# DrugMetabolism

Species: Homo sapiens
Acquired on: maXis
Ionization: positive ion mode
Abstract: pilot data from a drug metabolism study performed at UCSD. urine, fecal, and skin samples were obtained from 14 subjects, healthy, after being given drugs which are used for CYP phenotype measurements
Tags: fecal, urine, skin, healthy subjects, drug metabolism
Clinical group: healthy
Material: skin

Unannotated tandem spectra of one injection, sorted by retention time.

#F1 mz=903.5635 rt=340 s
        m/z  norm. int.
=======================
   133.0829          47
   171.1359          18
   177.1085          22
   199.1682          18
   227.1990         650
   228.2027          86
   255.2325          29
   311.2953          27
   507.2819          19
   899.5925          31
   900.6400          25
   901.0698          36
   901.5795         118
   903.5571         999

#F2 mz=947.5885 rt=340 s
        m/z  norm. int.
=======================
    87.0378          15
   133.0805          39
   199.1640          27
   227.1986         291
   228.1991          41
   311.2926          53
   312.3000          15
   331.1693          20
   859.5256          32
   860.5178          22
   914.5713          21
   945.1035          69
   945.6104          96
   947.5833         999

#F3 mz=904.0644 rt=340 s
        m/z  norm. int.
=======================
    89.0551          19
   133.0841          72
   177.1087          34
   183.1775          16
   199.1719          15
   227.2000         459
   228.2024          77
   255.2265          22
   311.2907          15
   359.2843          21
   901.0734          56
   901.5776          70
   902.0812          45
   904.0576         999

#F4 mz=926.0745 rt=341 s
        m/z  norm. int.
=======================
   117.0846          13
   133.0821          36
   144.0742          13
   177.1111          18
   199.1678          25
   227.1998         375
   228.2054          57
   914.5858          19
   921.6161          41
   922.6240          44
   923.0828          68
   923.6238         344
   924.0900          41
   926.0736         999

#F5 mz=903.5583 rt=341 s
        m/z  norm. int.
=======================
   133.0823          41
   177.1084          21
   199.1700          24
   227.1991         340
   228.2040          57
   255.2323          30
   311.2939         109
   312.3086          22
   892.5614          18
   893.0745          17
   901.0762          71
   901.5804          84
   901.6452          23
   903.5571         999

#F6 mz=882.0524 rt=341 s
        m/z  norm. int.
=======================
    89.0541          30
   133.0819          61
   177.1102          18
   199.1650          24
   227.1996         461
   228.2027          74
   255.2350          14
   871.0469          20
   877.5805          32
   878.5927          65
   879.0679          89
   879.5972         357
   880.0693          32
   882.0464         999

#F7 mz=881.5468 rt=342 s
        m/z  norm. int.
=======================
   133.0812          22
   227.1992         377
   228.2028          68
   877.5975          33
   878.5943          35
   879.0646          80
   879.6008         948
   881.5432         999

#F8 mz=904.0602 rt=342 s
        m/z  norm. int.
=======================
    89.0559          18
   133.0811          37
   177.1102          36
   199.1674          20
   227.2004         327
   228.2034          44
   311.2935         173
   312.2962          52
   816.0068          27
   901.0887          43
   901.5801         131
   901.6430          34
   902.0640          47
   904.0601         999

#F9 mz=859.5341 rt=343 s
        m/z  norm. int.
=======================
    89.0525          35
   133.0819          53
   177.1091          42
   199.1651          20
   200.1702          20
   227.1988         441
   228.2032          89
   311.2934         109
   312.2936          31
   826.5268          16
   848.5414          17
   857.0504          78
   857.5576          82
   859.5294         999

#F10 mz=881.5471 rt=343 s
        m/z  norm. int.
=======================
   133.0826          23
   227.1999         261
   228.2029          34
   879.0670          63
   879.6012         999
   881.5432         716

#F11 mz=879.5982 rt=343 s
        m/z  norm. int.
=======================
    89.0527          25
   133.0827          40
   199.1691          18
   227.1997         315
   228.2016          27
   255.2313          37
   311.2955          23
   793.4904          17
   849.5429          17
   875.5708          24
   875.6421          25
   876.5771          32
   877.6102          33
   879.5993         999

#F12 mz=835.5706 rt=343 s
        m/z  norm. int.
=======================
    89.0542          36
   133.0832          30
   177.1087          31
   199.1655          12
   227.1991         430
   228.2030          59
   255.2294          21
   287.1489          15
   311.2992          15
   312.2975          13
   831.5466          16
   832.5430          16
   833.5615          57
   835.5745         999

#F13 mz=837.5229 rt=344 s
        m/z  norm. int.
=======================
   133.0817          37
   177.1106          25
   227.1998         365
   228.2032          61
   255.2315          36
   835.0394          50
   835.5731         999
   837.5187         730

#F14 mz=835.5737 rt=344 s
        m/z  norm. int.
=======================
    89.0542          21
   133.0818          63
   177.1109          42
   199.1657          19
   227.1990         457
   228.2052          72
   255.2300          31
   311.2959          15
   375.2032          16
   827.0264          19
   831.5403          23
   832.5489          17
   833.5566          34
   835.5751         999

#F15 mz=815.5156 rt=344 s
        m/z  norm. int.
=======================
    89.0547          45
   133.0819          89
   177.1095          59
   199.1689          27
   227.1994         675
   228.2029         108
   255.2303          44
   311.2944         143
   419.2270          23
   805.0112          38
   813.0280          49
   813.5253          56
   813.5759          37
   815.5041         999

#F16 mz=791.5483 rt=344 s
        m/z  norm. int.
=======================
    89.0532          18
   133.0822          26
   177.1103          16
   199.1666          17
   227.1994         296
   228.2010          54
   255.2327          17
   312.2989          14
   331.1697          10
   787.5370          11
   788.5214          15
   788.5952          11
   789.5330         114
   791.5480         999

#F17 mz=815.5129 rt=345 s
        m/z  norm. int.
=======================
    89.0544          29
   133.0817          76
   177.1094          30
   199.1678          31
   221.1350          23
   227.1993         556
   228.2043          87
   255.2304          22
   311.2934          49
   312.3003          20
   331.1718          17
   813.0249          77
   813.5294          96
   815.5045         999

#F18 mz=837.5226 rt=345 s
        m/z  norm. int.
=======================
    89.0541          38
   133.0826          40
   177.1093          13
   199.1695          19
   227.1988         356
   228.2022          66
   255.2304          32
   283.2584          17
   805.0203          13
   833.5639          13
   834.5765          20
   835.0378          69
   835.5732         383
   837.5190         999

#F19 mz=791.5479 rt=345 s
        m/z  norm. int.
=======================
    89.0535          22
   133.0814          53
   177.1102          19
   183.1724          18
   199.1689          15
   227.1995         540
   228.2009          49
   255.2310          36
   311.2955          19
   375.1985          17
   787.5217          19
   788.5170          20
   789.5337          60
   791.5488         999

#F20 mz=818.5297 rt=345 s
        m/z  norm. int.
=======================
    89.0540          25
   133.0823          60
   177.1108          26
   199.1698          26
   227.1990         435
   228.2026          71
   815.5058         999
   816.0069         807
   816.5083         402
   817.0137         178
   818.5289         519

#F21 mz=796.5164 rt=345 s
        m/z  norm. int.
=======================
    89.0537          31
   133.0820          34
   177.1120          41
   199.1697          26
   227.1997         524
   228.2018          49
   255.2302          30
   780.5495          33
   792.5496         120
   793.4911         999
   793.9943         824
   794.4962         453
   794.9974         185
   796.5156         954

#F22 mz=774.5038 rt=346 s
        m/z  norm. int.
=======================
    89.0531          33
   133.0819          50
   177.1114          36
   199.1669          25
   221.1375          20
   227.1989         475
   228.2008          76
   255.2313          24
   331.1758          19
   771.4791         556
   771.9807         500
   772.4815         229
   772.9853         112
   774.5021         999

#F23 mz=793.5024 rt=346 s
        m/z  norm. int.
=======================
    89.0560          44
   133.0822          45
   177.1114          34
   183.1739          22
   184.0715          24
   199.1656          38
   227.1990         749
   228.2014          97
   255.2309          36
   789.5390          28
   790.5046          38
   791.0136          95
   791.5473         399
   793.4920         999

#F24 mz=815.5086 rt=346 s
        m/z  norm. int.
=======================
   133.0824          68
   171.1320          17
   177.1097          27
   199.1681          28
   227.1998         418
   228.2018          57
   255.2305          26
   283.2611          22
   353.3077          17
   812.5156          24
   813.0208         102
   813.5278          49
   813.9968          16
   815.5026         999

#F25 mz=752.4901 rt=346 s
        m/z  norm. int.
=======================
    89.0541          31
   133.0824          58
   177.1101          48
   221.1347          17
   227.1992         330
   228.2035          44
   243.1243          14
   287.1531          15
   748.5287          55
   749.4657         333
   749.5250          42
   749.9717         268
   750.4734         141
   752.4896         999

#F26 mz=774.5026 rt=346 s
        m/z  norm. int.
=======================
    89.0543          23
   133.0822          55
   177.1097          31
   227.1997         541
   228.2017          81
   255.2304          38
   331.1758          18
   419.2278          21
   771.4790         850
   771.9807         654
   772.4829         368
   772.9883         116
   774.5020         999

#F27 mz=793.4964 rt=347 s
        m/z  norm. int.
=======================
    89.0545          17
   133.0832          42
   177.1114          24
   184.0705          24
   199.1666          34
   227.1991         452
   228.2040          51
   255.2314          23
   331.1749          18
   789.5226          29
   790.5046          37
   791.0132          62
   791.5303          72
   793.4924         999

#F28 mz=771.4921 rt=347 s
        m/z  norm. int.
=======================
   133.0813         115
   177.1122          75
   199.1688          82
   221.1345          48
   227.1986         999
   228.2031         137
   243.1223          31
   255.2309          51
   287.1455          29
   741.9982          41
   760.4929          32
   768.4908          41
   769.0081          93
   769.4941          93

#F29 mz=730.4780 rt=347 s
        m/z  norm. int.
=======================
    89.0551          24
   133.0813          31
   177.1116          26
   199.1704          13
   221.1386          11
   227.1994         179
   228.2028          48
   255.2334          17
   719.9943          12
   727.4505         184
   727.9559         182
   728.4588          90
   728.4970          83
   730.4772         999

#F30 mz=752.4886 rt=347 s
        m/z  norm. int.
=======================
    89.0548          42
   133.0820          72
   177.1102          31
   183.1762          17
   227.1986         418
   228.2047          51
   255.2316          22
   287.1502          17
   741.4995          23
   749.4661         573
   749.9704         519
   750.4731         261
   750.9684         110
   752.4891         999
